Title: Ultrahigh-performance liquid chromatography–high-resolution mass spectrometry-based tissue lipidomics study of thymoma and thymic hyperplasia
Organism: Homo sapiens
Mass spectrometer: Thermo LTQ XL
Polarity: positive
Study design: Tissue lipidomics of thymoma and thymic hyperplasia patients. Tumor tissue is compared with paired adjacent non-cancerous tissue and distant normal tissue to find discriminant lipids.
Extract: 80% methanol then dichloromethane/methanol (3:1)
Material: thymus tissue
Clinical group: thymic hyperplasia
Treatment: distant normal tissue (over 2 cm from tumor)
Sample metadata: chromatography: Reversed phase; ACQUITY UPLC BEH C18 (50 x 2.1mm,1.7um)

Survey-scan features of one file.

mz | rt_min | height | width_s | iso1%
105.069 | 11.69 | 3.9e3 | 39 | -
113.107 | 11.71 | 1.3e4 | 40 | -
146.081 | 11.71 | 5.7e3 | 18 | -
139.123 | 11.71 | 4.0e3 | 127 | -
200.007 | 11.73 | 7.4e3 | 11 | -
800.019 | 11.73 | 3.8e3 | 38 | -
385.343 | 11.74 | 5.3e3 | 9 | -
117.102 | 11.74 | 5.2e3 | 7 | -
142.026 | 11.76 | 3.8e3 | 19 | -
198.138 | 11.76 | 3.7e3 | 6 | -
192.138 | 11.76 | 3.4e3 | 28 | -
429.417 | 11.78 | 6.9e3 | 14 | -
385.361 | 11.78 | 4.7e3 | 21 | -
684.208 | 11.78 | 3.4e3 | 8 | -
787.614 | 11.78 | 3.3e3 | 25 | -
384.366 | 11.79 | 8.0e3 | 20 | -
200.003 | 11.79 | 5.8e3 | 5 | -
171.067 | 11.79 | 4.9e3 | 16 | -
384.383 | 11.81 | 3.5e3 | 22 | -
125.986 | 11.86 | 3.7e4 | 206 | -
193.974 | 11.88 | 7.2e3 | 101 | -
273.254 | 11.90 | 6.9e3 | 237 | -
384.373 | 11.90 | 5.8e3 | 14 | -
429.373 | 11.90 | 3.7e3 | 43 | -
127.086 | 11.91 | 3.3e3 | 30 | -
151.096 | 11.93 | 4.3e3 | 15 | -
338.335 | 11.93 | 3.6e3 | 11 | -
198.136 | 11.95 | 9.7e3 | 24 | -
338.323 | 12.00 | 4.1e3 | 31 | -
330.264 | 12.00 | 3.6e3 | 30 | -
384.356 | 12.02 | 1.6e4 | 49 | -
151.035 | 12.02 | 1.5e4 | 68 | -
688.586 | 12.02 | 4.9e3 | 9 | -
152.947 | 12.02 | 3.7e3 | 50 | -
111.091 | 12.03 | 9.0e3 | 33 | -
338.333 | 12.03 | 7.2e3 | 6 | -
385.339 | 12.03 | 4.5e3 | 43 | -
200.009 | 12.03 | 4.1e3 | 7 | -
334.112 | 12.03 | 3.3e3 | 28 | -
453.387 | 12.05 | 4.8e3 | 26 | -
